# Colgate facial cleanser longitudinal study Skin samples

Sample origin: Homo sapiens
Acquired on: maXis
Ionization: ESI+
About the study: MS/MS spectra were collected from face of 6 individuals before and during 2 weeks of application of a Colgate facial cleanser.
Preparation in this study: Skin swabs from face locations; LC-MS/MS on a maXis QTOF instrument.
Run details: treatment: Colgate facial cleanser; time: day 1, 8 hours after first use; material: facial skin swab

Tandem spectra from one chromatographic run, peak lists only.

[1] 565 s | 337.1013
114.089=94%
125.057=76%
143.074=50%
171.114=100%
176.145=35%
179.109=47%
191.139=68%
191.182=100%
198.184=79%
210.155=96%
259.203=74%
261.217=18%
265.252=50%
335.225=96%

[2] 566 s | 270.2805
163.076=100%
193.086=84%
195.134=66%
199.135=73%
227.121=49%
251.203=74%
251.230=79%
253.162=100%
255.116=75%

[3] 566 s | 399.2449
119.086=40%
137.102=24%
141.086=13%
153.089=21%
177.130=28%
199.046=26%
199.069=73%
223.098=30%
227.084=27%
247.164=21%
255.142=22%
299.167=100%
300.175=61%
305.223=24%
319.307=27%
340.357=19%
352.395=16%
355.200=34%
363.241=33%
365.310=24%
381.263=14%
397.179=16%
397.289=16%
397.351=17%
397.390=29%
397.423=53%

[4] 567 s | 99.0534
98.990=17%
99.055=100%

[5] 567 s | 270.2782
102.050=6%
111.081=10%
121.093=3%
137.097=12%
149.131=8%
171.100=12%
193.099=12%
233.142=9%
253.176=7%
254.145=8%
270.281=100%

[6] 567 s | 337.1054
97.070=100%
123.121=59%
129.124=65%
133.098=51%
143.102=79%
207.173=61%
253.261=43%
269.247=68%
301.252=55%
303.318=71%
319.228=61%
320.338=54%

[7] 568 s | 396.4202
97.098=35%
100.043=22%
141.091=20%
144.140=28%
147.128=12%
158.113=11%
168.151=21%
183.216=11%
201.176=14%
223.047=8%
235.170=20%
238.031=14%
241.196=15%
253.143=10%
260.264=21%
281.148=24%
288.253=21%
337.212=5%
341.269=7%
349.654=7%
350.216=8%
353.186=13%
360.223=15%
363.093=14%
363.230=20%
377.315=10%
396.425=100%

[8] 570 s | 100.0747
100.076=100%

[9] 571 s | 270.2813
175.153=16%
186.130=12%
191.136=15%
195.137=9%
213.147=10%
226.061=17%
251.171=6%
253.267=6%
270.281=100%

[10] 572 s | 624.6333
98.990=4%
167.941=4%
187.151=4%
212.926=6%
227.930=5%
241.184=4%
247.941=4%
269.937=4%
282.289=4%
284.301=5%
286.939=4%
290.927=6%
291.941=6%
294.310=4%
309.947=5%
310.940=4%
311.283=5%
311.950=4%
312.327=6%
322.349=5%
329.964=5%
330.342=5%
333.945=4%
351.974=5%
393.985=4%
413.960=4%
455.991=4%
540.026=14%
606.617=19%
606.682=4%
607.657=4%
608.515=4%
621.541=18%
622.033=100%
622.579=11%
623.038=18%

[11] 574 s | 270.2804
107.084=79%
114.961=89%
115.080=100%
158.984=90%
169.108=69%
195.136=85%
235.122=82%

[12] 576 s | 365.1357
123.079=17%
139.077=11%
159.119=8%
183.888=15%
187.101=10%
207.099=13%
226.132=10%
243.083=10%
363.184=10%
365.140=100%

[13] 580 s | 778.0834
117.089=12%
142.089=17%
175.133=20%
181.020=12%
191.172=9%
205.122=11%
227.208=9%
229.224=9%
243.198=10%
244.206=12%
248.908=13%
251.126=13%
253.225=12%
273.182=11%
273.205=13%
285.030=9%
288.057=9%
297.279=10%
309.260=9%
337.954=14%
338.033=10%
338.950=10%
355.207=9%
355.274=9%
367.195=12%
389.216=12%
419.985=10%
425.321=10%
449.915=11%
449.951=12%
494.997=9%
693.999=100%
694.077=12%
694.991=28%
736.036=25%
778.093=52%

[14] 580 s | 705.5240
101.096=19%
102.099=5%
111.041=4%
115.073=11%
115.111=57%
116.080=4%
117.090=89%
159.138=7%
173.112=7%
173.154=100%
174.160=19%
175.132=93%
176.133=8%
183.138=4%
192.175=5%
231.155=11%
231.197=29%
233.173=58%
235.024=4%
255.230=7%
288.232=4%
291.214=32%
292.218=8%
292.292=5%
349.261=12%
350.261=6%
367.271=6%
407.286=9%
407.314=6%
429.084=4%
465.343=6%
523.383=7%
541.389=6%
579.981=4%
581.414=5%
703.513=5%

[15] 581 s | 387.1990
207.037=23%
217.123=20%
223.061=10%
255.122=17%
267.228=16%
286.178=16%
287.081=15%
293.136=16%
293.227=25%
302.130=19%
309.203=16%
311.241=17%
322.331=13%
327.227=15%
331.211=13%
333.228=7%
341.196=14%
359.072=22%
368.319=13%
385.253=24%
387.203=100%

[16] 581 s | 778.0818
157.118=7%
173.130=10%
173.155=8%
175.128=17%
178.109=8%
189.162=8%
200.996=7%
231.197=10%
245.935=7%
246.920=6%
256.969=6%
269.240=10%
277.217=11%
282.926=9%
295.937=11%
297.929=15%
317.940=12%
318.930=7%
324.985=8%
351.201=8%
357.967=8%
423.204=8%
429.953=8%
449.968=9%
469.968=6%
479.242=7%
493.954=6%
494.419=9%
525.289=8%
693.982=100%
694.985=13%
696.011=11%
714.537=8%
716.507=7%
736.033=11%
778.081=41%

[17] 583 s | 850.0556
115.078=8%
115.114=6%
117.089=10%
159.123=4%
173.154=24%
174.141=4%
174.158=4%
175.127=8%
176.136=4%
177.150=6%
231.201=10%
233.177=14%
236.960=6%
249.209=5%
251.200=5%
281.249=5%
290.214=4%
292.221=4%
292.304=4%
299.934=5%
311.296=4%
319.936=4%
327.204=5%
344.932=4%
371.115=5%
411.944=4%
451.959=5%
523.962=8%
543.959=7%
655.988=4%
658.477=4%
675.989=12%
676.995=4%
808.002=100%
809.000=23%
850.062=42%

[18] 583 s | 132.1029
115.042=24%
132.104=100%

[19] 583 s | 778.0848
166.920=11%
173.142=13%
175.131=17%
235.972=16%
243.950=11%
248.953=15%
266.986=13%
287.012=18%
307.245=12%
317.952=17%
337.960=18%
338.927=11%
349.246=10%
357.950=17%
406.335=10%
429.894=11%
440.400=12%
445.130=11%
451.077=11%
467.969=13%
471.008=11%
522.428=11%
541.888=13%
541.932=13%
541.981=12%
561.971=32%
630.332=12%
675.950=12%
693.955=63%
693.993=100%
694.110=16%
694.957=19%
695.032=13%
735.942=10%
735.986=11%
736.102=13%

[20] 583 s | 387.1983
86.094=12%
101.118=4%
159.972=14%
168.080=13%
175.116=8%
189.129=22%
223.071=16%
233.118=14%
249.145=10%
287.208=13%
297.084=20%
341.178=13%
341.226=13%
351.287=12%
385.291=16%
387.202=100%

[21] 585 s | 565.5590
115.107=6%
118.113=9%
132.100=7%
173.099=8%
176.127=11%
178.116=6%
234.174=6%
247.252=6%
262.265=5%
264.268=6%
265.290=7%
281.281=30%
282.262=76%
282.295=40%
283.294=31%
290.252=6%
299.283=9%
299.317=38%
309.342=16%
310.325=100%
311.306=15%
311.338=12%
312.330=6%
313.304=9%
327.357=35%
328.315=14%
439.412=6%
446.423=6%
473.453=5%
507.431=6%
547.335=6%
547.490=8%
547.539=6%
563.203=5%
563.498=6%
565.554=96%

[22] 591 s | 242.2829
111.123=6%
169.105=10%
183.074=10%
183.087=15%
185.131=24%
200.199=11%
226.178=11%
233.891=13%
242.280=100%

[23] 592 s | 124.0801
107.055=1%
124.078=100%

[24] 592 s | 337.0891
95.048=4%
97.101=2%
114.075=3%
123.028=2%
169.191=2%
170.153=3%
181.121=2%
240.220=2%
243.961=1%
275.150=2%
281.135=2%
295.156=3%
301.161=3%
303.110=2%
321.331=2%
335.138=2%
335.176=12%
335.212=3%
337.094=100%

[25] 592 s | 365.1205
123.108=6%
139.069=6%
199.148=4%
211.039=5%
237.119=5%
243.086=7%
250.096=6%
275.054=4%
289.073=6%
303.106=3%
307.123=4%
331.121=4%
363.098=6%
363.181=7%
365.123=100%

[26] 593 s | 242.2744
95.085=17%
127.103=16%
163.133=8%
177.110=11%
224.126=10%
225.206=11%
226.139=7%
242.271=100%

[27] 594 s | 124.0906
121.028=1%
124.088=100%

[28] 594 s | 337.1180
169.069=4%
184.065=1%
218.859=4%
228.003=4%
228.087=2%
241.031=5%
247.145=6%
261.133=3%
279.056=4%
281.139=3%
292.122=3%
295.117=3%
323.077=2%
335.172=10%
335.210=4%
335.237=6%
337.118=100%

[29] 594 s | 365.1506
181.099=10%
195.030=23%
197.067=43%
198.856=38%
233.129=26%
243.072=42%
251.048=54%
254.890=40%
283.049=33%
289.167=20%
289.854=27%
291.144=50%
305.078=39%
306.117=14%
319.204=24%
329.158=30%
350.159=36%
363.087=40%
363.149=100%
363.189=53%

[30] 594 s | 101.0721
101.074=100%

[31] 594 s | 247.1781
107.960=6%
124.081=100%
125.073=12%
125.087=14%
148.076=12%
165.106=8%
206.123=3%
207.119=6%
240.121=2%

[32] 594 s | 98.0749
80.935=100%

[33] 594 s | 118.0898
117.978=13%
118.079=100%
118.116=44%

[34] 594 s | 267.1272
98.914=100%
185.073=32%
197.099=84%
198.850=48%
200.995=91%
241.071=96%
249.136=66%

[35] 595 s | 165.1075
124.090=87%
125.085=67%
148.087=100%
149.090=61%

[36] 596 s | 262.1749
90.976=71%
138.101=96%
144.963=75%
162.089=76%
162.989=66%
163.011=100%
178.996=83%
181.001=71%
191.003=42%
199.156=60%
202.032=56%

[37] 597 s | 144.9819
99.967=4%
99.984=4%
103.953=13%
114.951=4%
116.977=4%
117.954=7%
117.974=4%
118.972=3%
119.970=5%
119.988=6%
121.962=100%
123.956=3%
127.985=5%
131.953=7%
142.978=3%

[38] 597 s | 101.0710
94.095=7%
101.072=100%

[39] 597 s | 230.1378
102.976=100%
149.077=55%
181.887=38%
183.985=47%
186.989=82%
205.961=59%
207.005=71%
212.256=64%
225.012=51%

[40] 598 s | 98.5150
87.008=85%
87.990=34%
88.007=38%
88.995=23%
90.951=17%
97.003=100%
